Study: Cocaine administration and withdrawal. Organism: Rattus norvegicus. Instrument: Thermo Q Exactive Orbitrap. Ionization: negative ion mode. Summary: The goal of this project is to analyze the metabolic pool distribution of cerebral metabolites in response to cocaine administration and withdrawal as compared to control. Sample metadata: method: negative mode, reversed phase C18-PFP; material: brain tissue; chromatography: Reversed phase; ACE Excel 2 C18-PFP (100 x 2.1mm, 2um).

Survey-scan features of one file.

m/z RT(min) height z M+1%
282.3 2.28 1.7e4 - -
271.1 2.28 1.0e4 - -
411.3 2.28 7.8e3 - -
521.3 2.28 6.7e3 - -
498.9 2.29 4.5e4 1 29
172.1 2.29 2.8e4 - -
784.1 2.29 2.3e4 1 23
192.0 2.29 2.0e4 - -
862.7 2.29 9.9e3 - -
868.4 2.29 8.3e3 - -
444.2 2.29 5.9e3 - -
423.1 2.30 4.2e4 - -
450.3 2.30 1.4e4 1 36
807.1 2.30 9.1e3 - -
712.1 2.30 5.7e3 - -
384.3 2.31 1.1e4 1 33
806.3 2.31 9.3e3 - -
818.3 2.31 6.6e3 - -
389.0 2.31 1.3e4 - -
425.2 2.31 7.3e3 - -
269.2 2.31 7.3e3 - -
397.2 2.31 7.2e3 - -
816.2 2.31 6.7e3 - -
831.3 2.31 6.7e3 - -
390.1 2.32 6.8e3 - -
815.4 2.32 6.4e3 - -
416.0 2.33 1.6e4 - -
299.0 2.33 1.1e4 1 26
417.2 2.33 1.1e4 - -
550.2 2.33 7.3e3 - -
149.0 2.33 5.8e3 - -
657.8 2.34 9.4e3 - -
287.1 2.34 6.3e3 - -
358.1 2.35 1.3e4 - -
398.2 2.35 1.1e4 - -
233.1 2.35 9.2e3 - -
717.1 2.35 7.8e3 1 49
617.0 2.35 7.1e3 - -
244.1 2.35 5.8e3 - -
258.1 2.35 2.4e4 1 17
729.1 2.35 9.6e3 1 31
618.1 2.35 5.9e3 1 43
740.2 2.36 5.9e3 - -
373.2 2.37 1.1e4 - -
221.2 2.37 9.0e3 - -
393.2 2.37 7.7e3 - -
971.6 2.37 6.1e3 1 79
801.5 2.38 1.1e4 1 64
707.0 2.38 6.5e3 - -
386.1 2.38 6.1e3 - -
122.0 2.38 4.1e4 - -
248.1 2.38 2.1e4 - -
684.6 2.38 1.8e4 - -
765.7 2.38 6.7e3 - -
468.2 2.38 6.5e3 - -
308.1 2.38 6.0e3 1 35
389.2 2.39 4.6e4 1 17
326.1 2.39 2.0e4 - -
272.0 2.39 1.4e4 1 14
492.2 2.39 1.1e4 - -
330.2 2.39 1.1e4 1 26
310.2 2.39 8.4e3 - -
325.1 2.40 1.2e4 - -
383.2 2.40 9.4e3 - -
484.0 2.40 7.1e3 - -
957.6 2.40 5.9e3 1 41
466.1 2.41 1.2e4 1 31
178.1 2.41 6.3e3 - -
465.1 2.41 5.9e3 - -
728.9 2.42 1.5e4 1 33
458.2 2.42 1.0e4 1 35
354.1 2.42 6.2e3 - -
269.1 2.42 5.1e4 1 16
852.3 2.42 9.1e3 - -
851.0 2.42 5.8e3 - -
463.2 2.42 5.7e3 - -
370.3 2.43 9.1e3 - -
572.2 2.43 8.0e3 1 59
792.4 2.43 7.6e3 1 44
851.4 2.43 6.6e3 - -
413.1 2.43 6.6e3 - -
322.1 2.44 3.0e4 1 21
260.1 2.44 3.0e4 - -
983.5 2.44 7.4e3 1 82
305.2 2.44 5.6e3 - -
314.1 2.45 1.5e4 1 27
580.2 2.45 1.3e4 1 37
919.5 2.45 1.0e4 - -
373.1 2.45 8.2e3 - -
224.1 2.45 5.2e4 - -
192.0 2.45 3.6e4 1 10
288.1 2.45 9.4e3 - -
912.3 2.45 7.9e3 1 69
726.1 2.45 7.2e3 - -
602.2 2.45 6.7e3 1 39
195.0 2.45 6.1e3 - -
523.1 2.46 1.7e4 1 23
493.1 2.46 1.6e4 - -
165.0 2.46 1.2e4 - -
253.1 2.46 8.0e3 - -
486.0 2.46 6.9e3 - -
456.1 2.46 6.9e3 - -
888.4 2.47 2.2e4 - -
275.2 2.47 2.1e4 - -
457.1 2.47 8.2e3 - -
578.2 2.47 7.1e3 - -
468.1 2.47 6.4e3 - -
549.2 2.47 6.1e3 - -
537.1 2.47 6.1e3 - -
222.1 2.48 2.3e4 1 22
446.2 2.48 2.0e4 1 28
227.1 2.49 8.9e3 - -
297.1 2.49 6.2e3 - -
206.1 2.49 9.3e3 - -
417.3 2.49 7.0e3 1 44
657.2 2.49 6.1e3 - -
351.2 2.49 5.7e3 - -
774.2 2.50 6.0e3 - -
884.6 2.51 1.5e4 1 36
279.2 2.51 9.4e3 - -
722.5 2.52 9.7e3 - -
380.2 2.52 8.5e3 - -
245.1 2.53 1.4e4 1 12
450.2 2.53 1.4e4 1 23
761.2 2.53 9.3e3 - -
822.5 2.53 7.3e3 1 51
913.1 2.53 6.1e3 - -
954.1 2.54 1.2e4 1 52
405.0 2.54 1.1e4 1 24
748.5 2.54 1.1e4 1 38
965.3 2.54 6.6e3 1 48
278.1 2.54 5.7e3 - -
126.1 2.55 1.5e4 - -
549.3 2.55 7.7e3 1 38
662.1 2.55 7.2e3 - -
221.1 2.56 1.3e4 1 21
661.4 2.56 6.9e3 - -
462.2 2.56 6.0e3 - -
144.0 2.57 3.1e4 1 16
214.1 2.57 1.7e4 - -
389.1 2.58 1.5e4 - -
427.3 2.58 7.9e3 1 46
576.2 2.58 2.4e4 1 36
729.2 2.58 8.8e3 - -
309.1 2.59 4.3e4 1 18
215.2 2.59 2.4e4 1 16
302.2 2.59 1.4e4 1 16
566.4 2.59 8.0e3 1 35
173.1 2.59 6.7e3 - -
265.2 2.60 1.0e4 - -
259.1 2.60 9.3e3 - -
372.2 2.60 8.3e3 - -
478.2 2.60 6.2e3 - -
436.2 2.61 1.8e4 1 36
454.0 2.61 9.0e3 1 40
512.1 2.61 7.4e3 - -
592.3 2.61 5.7e3 - -
829.1 2.62 1.2e4 1 64
851.1 2.62 1.0e4 1 73
500.4 2.62 7.3e3 - -
751.0 2.63 2.5e4 - -
271.2 2.63 1.8e4 1 23
858.2 2.63 1.3e4 1 38
194.1 2.64 2.1e4 - -
751.7 2.64 1.4e4 1 22
755.1 2.65 4.2e4 1 24
275.2 2.65 3.1e4 1 15
288.2 2.65 2.3e4 1 14
411.2 2.65 1.2e4 1 28
409.3 2.65 6.7e3 - -
610.1 2.65 6.6e3 1 32
503.0 2.65 6.4e3 - -
801.2 2.65 6.0e3 - -
677.7 2.65 5.7e3 - -
123.0 2.65 7.2e3 - -
878.4 2.66 1.2e4 1 71
501.3 2.66 6.1e3 - -
444.1 2.67 9.1e3 - -
254.2 2.67 7.1e3 - -
819.5 2.68 1.3e4 1 58
570.5 2.69 9.2e3 - -
445.0 2.69 5.8e3 - -
424.1 2.69 3.3e4 1 33
334.2 2.69 7.3e3 - -
473.1 2.70 1.7e4 - -
562.2 2.70 7.3e3 1 41
271.1 2.71 1.2e4 - -
951.2 2.71 9.6e3 - -
842.5 2.71 8.8e3 1 36
917.2 2.71 8.2e3 - -
471.3 2.72 1.0e4 - -
571.4 2.72 8.7e3 1 28
373.1 2.72 7.4e3 1 32
916.3 2.72 5.9e3 - -
468.2 2.73 7.5e3 - -
293.2 2.73 7.5e3 - -
522.2 2.73 6.1e3 1 34
859.2 2.73 8.8e3 1 66
439.5 2.73 7.0e3 - -
511.9 2.73 7.0e3 - -
